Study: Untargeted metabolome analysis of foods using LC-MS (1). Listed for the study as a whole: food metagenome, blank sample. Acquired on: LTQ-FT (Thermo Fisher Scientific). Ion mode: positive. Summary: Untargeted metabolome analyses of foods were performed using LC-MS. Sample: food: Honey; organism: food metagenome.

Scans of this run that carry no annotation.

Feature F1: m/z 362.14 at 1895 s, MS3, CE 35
strong (>30%): 236.0796
medium (5-30%): 262.2550 274.1690 302.2189 320.2516 334.1338 344.1927
weak (<5%): 245.9738 260.1990 268.1981 291.4326 292.1481 316.2672 319.4757

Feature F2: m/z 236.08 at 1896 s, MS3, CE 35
strong (>30%): 175.9464
medium (5-30%): 119.9309 147.9413
weak (<5%): 178.0488 208.1994

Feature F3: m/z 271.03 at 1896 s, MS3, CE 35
strong (>30%): 98.9421 127.0620 211.2836 240.9916 252.9898
medium (5-30%): 90.8948 140.6551 166.8334 183.1237 194.9720 198.9635 207.1752 234.2593

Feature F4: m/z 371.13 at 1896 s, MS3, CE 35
strong (>30%): 227.1584
medium (5-30%): 245.1136 247.1095 353.4217 354.2770
weak (<5%): 209.3851 217.0830 284.1535 318.3810 336.4612

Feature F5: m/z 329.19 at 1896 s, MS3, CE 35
strong (>30%): 312.0578
medium (5-30%): 205.0829
weak (<5%): 202.9884 282.8950

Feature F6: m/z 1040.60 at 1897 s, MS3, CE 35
strong (>30%): 1022.5620 1023.5383 1025.8464
medium (5-30%): 938.5208 955.8459 1012.5952 1018.6555

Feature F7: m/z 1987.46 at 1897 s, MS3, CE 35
strong (>30%): 1969.6438
medium (5-30%): 1733.7588 1882.0115 1905.8184 1913.2913 1960.6946 1970.9675 1972.7073 1974.7937 1978.4353 1981.9270
weak (<5%): 1842.1074 1850.7019 1889.0391

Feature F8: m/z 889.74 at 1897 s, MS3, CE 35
strong (>30%): 858.6482 866.4023 872.6498 874.7221
medium (5-30%): 728.3830 744.9877 879.6992

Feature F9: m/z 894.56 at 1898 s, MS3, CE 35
strong (>30%): 872.3690 876.8731 879.4061 881.5753
medium (5-30%): 855.9693 859.0173 866.4571 871.5835 877.5308 880.1671 884.2513
weak (<5%): 763.8637 882.4227

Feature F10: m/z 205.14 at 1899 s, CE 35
strong (>30%): 169.0455 187.0882
medium (5-30%): 96.9765 113.9951 114.9820 127.0468 139.0740 145.0064 157.0520
weak (<5%): 125.9453 151.1063 173.0164 177.1263 188.0983

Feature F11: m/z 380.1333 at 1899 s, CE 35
strong (>30%): 362.1180
medium (5-30%): 236.0636
weak (<5%): 282.2454 290.0238

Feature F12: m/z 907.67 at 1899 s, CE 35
strong (>30%): 889.6839 892.2100
medium (5-30%): 330.2916 862.2003 880.1277 882.9528 884.5306 885.3616 886.9819 894.4225
weak (<5%): 887.6945

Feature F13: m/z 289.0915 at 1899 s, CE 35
strong (>30%): 126.8393 253.1295 271.0704
medium (5-30%): 144.9111 162.9617 169.1934 195.0849 211.1593 216.9438 223.0512 235.0023 241.0904 260.8143 280.0227

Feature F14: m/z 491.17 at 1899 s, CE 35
strong (>30%): 329.2092 371.2079 455.2057 472.6765 473.3292
medium (5-30%): 312.2076
weak (<5%): 353.0576 354.1352 367.1132 407.3029 437.1093 481.9327

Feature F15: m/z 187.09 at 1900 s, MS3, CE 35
strong (>30%): 169.0243
medium (5-30%): 97.0473 111.1148 127.0361 128.0899 138.6141 151.0402 157.1084 159.2068
weak (<5%): 106.9407

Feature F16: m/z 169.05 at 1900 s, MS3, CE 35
strong (>30%): 81.0301 109.9221 110.9526 125.6631 127.0643 137.9347 150.8762
medium (5-30%): 72.8979 97.0029 122.2076 122.8166 140.9506

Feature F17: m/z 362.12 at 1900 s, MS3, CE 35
strong (>30%): 236.0995
medium (5-30%): 260.0876 262.0641 274.1582 302.2841 316.2469 320.2141 334.3347 344.2723
weak (<5%): 246.1920 268.1933 292.1610 306.2546 319.3295

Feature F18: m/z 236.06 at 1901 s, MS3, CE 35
strong (>30%): 120.0409 176.0556
medium (5-30%): 109.9786 121.8555 147.9873
weak (<5%): 108.9386

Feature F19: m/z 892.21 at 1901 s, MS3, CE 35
strong (>30%): 865.3168 872.6367 877.8719
medium (5-30%): 509.7594 887.4352

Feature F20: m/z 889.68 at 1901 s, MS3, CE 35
strong (>30%): 861.9847 866.8069 873.7498 877.2646 877.8893

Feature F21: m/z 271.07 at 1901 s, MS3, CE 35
strong (>30%): 178.8961 253.0576
medium (5-30%): 150.9669 185.2655 198.8340 214.9315 225.1099

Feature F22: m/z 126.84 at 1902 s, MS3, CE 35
strong (>30%): 85.0168 98.9965 109.0095

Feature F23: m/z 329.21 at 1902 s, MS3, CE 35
strong (>30%): 312.0191
weak (<5%): 205.0445

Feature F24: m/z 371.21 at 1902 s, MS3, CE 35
strong (>30%): 227.1082 243.2619 247.1965
medium (5-30%): 199.2280 245.1899

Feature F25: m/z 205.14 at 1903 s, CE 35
strong (>30%): 168.9664 187.0293
medium (5-30%): 114.0118 114.9900 138.9905 151.0143 157.1597 188.0266
weak (<5%): 95.8700 97.0182 126.0000 126.9898 156.1229 163.9812

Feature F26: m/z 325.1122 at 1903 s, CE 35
strong (>30%): 269.2986 289.8286 308.0902
medium (5-30%): 163.9985 209.2621 235.7625 241.9106 248.2089 259.9927 268.2412 270.2618 272.0098 280.2889 291.2952

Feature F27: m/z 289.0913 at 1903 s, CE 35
strong (>30%): 127.0125 253.1634 271.1281 280.1110
medium (5-30%): 134.9392 144.8277 169.0212 181.0437 199.1232 200.1207 210.9144 222.9521 241.1387 243.0290

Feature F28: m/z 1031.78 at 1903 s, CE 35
strong (>30%): 1013.5978 1016.7227
medium (5-30%): 989.4595 992.5231 995.6155 999.8835 1001.4650 1002.9940 1005.2122 1005.8381 1007.7004 1008.6428 1010.5088 1011.5812

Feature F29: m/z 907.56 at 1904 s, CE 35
strong (>30%): 874.1360 876.5654 881.9738 885.4103 887.0194 889.5909 890.5358 891.6746 892.4006 894.7575
medium (5-30%): 880.3734 882.8234 883.8484 884.6566

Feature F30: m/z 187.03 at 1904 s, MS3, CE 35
strong (>30%): 151.1291 156.8407 169.0214
medium (5-30%): 104.0437 126.9947 130.9393 157.7324
weak (<5%): 101.3278
